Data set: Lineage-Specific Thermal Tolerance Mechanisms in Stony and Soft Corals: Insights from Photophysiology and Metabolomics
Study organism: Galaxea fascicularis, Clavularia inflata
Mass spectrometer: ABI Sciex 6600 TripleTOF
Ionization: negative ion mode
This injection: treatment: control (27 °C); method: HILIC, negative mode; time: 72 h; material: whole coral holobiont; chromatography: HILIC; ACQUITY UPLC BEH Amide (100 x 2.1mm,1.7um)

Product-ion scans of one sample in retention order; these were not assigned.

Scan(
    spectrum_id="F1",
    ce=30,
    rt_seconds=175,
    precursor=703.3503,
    moz=[130.8925, 482.2523, 578.2522, 640.3621, 667.3332, 667.3826, 671.4808, 671.5136, 703.3458],
    relInt=[6, 15, 10, 91, 15, 100, 33, 93, 67]
)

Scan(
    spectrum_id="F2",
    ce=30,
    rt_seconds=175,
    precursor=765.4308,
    moz=[144.8703, 727.4350, 729.4482, 729.4684, 765.4294],
    relInt=[3, 11, 100, 27, 58]
)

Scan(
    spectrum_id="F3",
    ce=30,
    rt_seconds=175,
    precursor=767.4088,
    moz=[729.4398, 729.4592, 731.4020, 731.4355, 731.4613],
    relInt=[7, 53, 70, 100, 51]
)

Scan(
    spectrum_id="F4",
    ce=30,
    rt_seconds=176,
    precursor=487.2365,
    moz=[169.0993, 186.1229, 197.0901, 213.0872, 267.0957, 316.0424, 321.2226, 322.1664, 322.1790, 326.1662, 339.2058, 371.2221, 383.1892, 399.2133, 411.1843, 443.2019, 443.2122, 443.2327],
    relInt=[30, 33, 68, 61, 22, 14, 14, 14, 19, 19, 52, 13, 100, 24, 63, 17, 28, 31]
)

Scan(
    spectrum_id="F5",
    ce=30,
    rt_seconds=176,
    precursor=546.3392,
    moz=[73.0299, 177.1650, 191.1811, 218.1018, 229.1953, 236.1107, 283.2367, 327.2293, 494.3569, 496.3660, 510.1968, 510.2354, 546.3435],
    relInt=[3, 4, 4, 13, 7, 9, 56, 93, 100, 10, 3, 7, 14]
)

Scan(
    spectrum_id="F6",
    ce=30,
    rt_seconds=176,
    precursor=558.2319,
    moz=[283.2605, 508.3392, 522.2535],
    relInt=[13, 23, 100]
)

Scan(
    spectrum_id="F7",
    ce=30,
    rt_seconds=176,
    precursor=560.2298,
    moz=[283.2585, 508.3367, 522.2563, 524.2526],
    relInt=[11, 16, 63, 100]
)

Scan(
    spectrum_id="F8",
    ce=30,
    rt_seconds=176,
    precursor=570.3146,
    moz=[218.1027, 257.2209, 301.2157, 508.3386, 520.3264, 520.3838, 522.2590, 524.2414],
    relInt=[6, 6, 100, 4, 20, 4, 4, 5]
)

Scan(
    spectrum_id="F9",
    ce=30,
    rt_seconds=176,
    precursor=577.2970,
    moz=[59.0145, 113.0225, 117.0198, 231.0509, 246.9629, 249.0619, 267.0707, 283.2434, 301.2130, 327.2274, 527.3012, 539.2042, 539.2420, 541.2358, 559.2759, 577.2963],
    relInt=[1, 3, 1, 1, 1, 5, 4, 2, 1, 6, 1, 1, 1, 3, 1, 100]
)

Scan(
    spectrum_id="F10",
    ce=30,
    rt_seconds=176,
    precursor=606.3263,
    moz=[329.2448, 331.2614, 554.3192, 556.3366],
    relInt=[4, 67, 7, 100]
)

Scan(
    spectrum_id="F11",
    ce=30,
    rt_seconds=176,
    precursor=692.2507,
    moz=[130.8889, 556.3177, 604.2859, 604.3238, 606.2869, 642.2642, 656.1525, 656.1923],
    relInt=[37, 8, 93, 7, 100, 11, 9, 10]
)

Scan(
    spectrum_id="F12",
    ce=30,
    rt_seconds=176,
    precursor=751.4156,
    moz=[715.4379, 751.4224],
    relInt=[100, 38]
)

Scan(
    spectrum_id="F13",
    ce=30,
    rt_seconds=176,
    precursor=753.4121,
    moz=[715.4184, 715.4467, 717.4399, 751.4305, 753.4081],
    relInt=[20, 35, 100, 3, 73]
)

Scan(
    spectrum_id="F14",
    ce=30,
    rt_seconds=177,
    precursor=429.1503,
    moz=[87.9730, 129.0576, 140.9759, 142.9648, 144.9702, 195.9712, 250.9786, 355.1991, 411.9582],
    relInt=[46, 56, 29, 15, 15, 69, 20, 93, 100]
)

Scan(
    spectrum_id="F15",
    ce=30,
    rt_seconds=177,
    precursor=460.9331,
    moz=[130.8868, 140.9738, 142.9729, 193.9720, 195.9731, 246.9543, 246.9841, 248.9505, 248.9718, 434.2209],
    relInt=[100, 58, 9, 95, 58, 42, 23, 88, 15, 10]
)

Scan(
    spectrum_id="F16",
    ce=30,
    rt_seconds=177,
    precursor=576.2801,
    moz=[94.9223, 213.9362, 215.9308, 257.2240, 269.9607, 301.2114, 301.2298, 492.3373, 492.3638, 494.3571, 494.3696, 515.1436, 526.2903, 526.3132, 538.2133, 538.2307, 538.2496, 540.2274],
    relInt=[5, 5, 13, 14, 7, 53, 20, 14, 7, 10, 12, 22, 49, 10, 16, 75, 30, 100]
)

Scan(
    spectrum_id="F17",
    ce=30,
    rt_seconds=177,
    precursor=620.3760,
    moz=[59.0128, 218.1009, 236.1118, 283.2390, 327.2310, 546.3395],
    relInt=[3, 8, 3, 22, 100, 68]
)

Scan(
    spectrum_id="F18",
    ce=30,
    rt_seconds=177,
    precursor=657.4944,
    moz=[140.0117, 657.4965],
    relInt=[1, 100]
)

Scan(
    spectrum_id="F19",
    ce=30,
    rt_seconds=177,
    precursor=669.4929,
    moz=[657.4973, 669.4961],
    relInt=[53, 100]
)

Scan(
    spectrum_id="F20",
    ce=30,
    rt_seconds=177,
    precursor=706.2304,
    moz=[144.8694, 214.0461, 581.2515, 618.1884, 620.2562, 620.2811, 656.2420, 669.4845],
    relInt=[67, 4, 6, 9, 16, 12, 100, 9]
)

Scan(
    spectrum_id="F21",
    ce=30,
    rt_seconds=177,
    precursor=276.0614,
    moz=[65.9988],
    relInt=[100]
)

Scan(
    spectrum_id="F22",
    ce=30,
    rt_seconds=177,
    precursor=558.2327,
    moz=[197.9559, 283.2613, 508.3392, 522.2546],
    relInt=[3, 13, 33, 100]
)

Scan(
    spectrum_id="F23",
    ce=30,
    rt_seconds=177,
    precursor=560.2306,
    moz=[283.2632, 508.3299, 522.2556, 524.2568],
    relInt=[7, 10, 49, 100]
)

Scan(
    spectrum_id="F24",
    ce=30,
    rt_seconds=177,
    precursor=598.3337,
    moz=[218.1019, 283.2390, 327.2307, 328.2360, 329.2417, 501.2818, 546.3412, 548.3496],
    relInt=[12, 19, 80, 4, 10, 4, 100, 25]
)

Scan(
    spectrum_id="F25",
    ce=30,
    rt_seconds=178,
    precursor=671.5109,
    moz=[140.0105, 671.5101],
    relInt=[1, 100]
)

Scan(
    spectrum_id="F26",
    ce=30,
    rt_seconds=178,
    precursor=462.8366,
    moz=[78.9584, 140.0079, 140.9779, 142.9708, 193.9750, 195.9731, 196.0367, 197.0451, 197.9738, 248.9791, 250.9385, 265.2530, 266.2544, 301.9817, 401.2467, 402.2467, 427.2856, 427.3062],
    relInt=[21, 31, 9, 12, 9, 18, 100, 9, 8, 11, 4, 36, 12, 8, 18, 20, 31, 4]
)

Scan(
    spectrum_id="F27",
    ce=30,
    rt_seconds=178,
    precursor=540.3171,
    moz=[142.9689, 250.9774, 255.2314, 464.3112, 466.3145, 466.3476, 466.3670, 490.3212, 490.3483],
    relInt=[4, 4, 3, 30, 24, 4, 4, 100, 6]
)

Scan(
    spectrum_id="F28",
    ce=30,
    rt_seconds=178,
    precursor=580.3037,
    moz=[224.0634, 242.0773, 259.2399, 275.1971, 281.2515, 303.2317, 304.2369, 305.2459, 464.3146, 490.3231, 506.3253, 517.3162, 520.2439, 528.2981, 530.3096, 530.3255, 530.3442],
    relInt=[8, 12, 5, 6, 15, 86, 8, 100, 12, 7, 5, 10, 10, 92, 44, 18, 19]
)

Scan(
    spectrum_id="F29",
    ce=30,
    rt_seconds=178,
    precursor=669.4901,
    moz=[581.2731, 667.3562, 669.4971],
    relInt=[1, 1, 100]
)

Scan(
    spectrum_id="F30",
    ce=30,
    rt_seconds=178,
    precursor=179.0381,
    moz=[57.9751],
    relInt=[100]
)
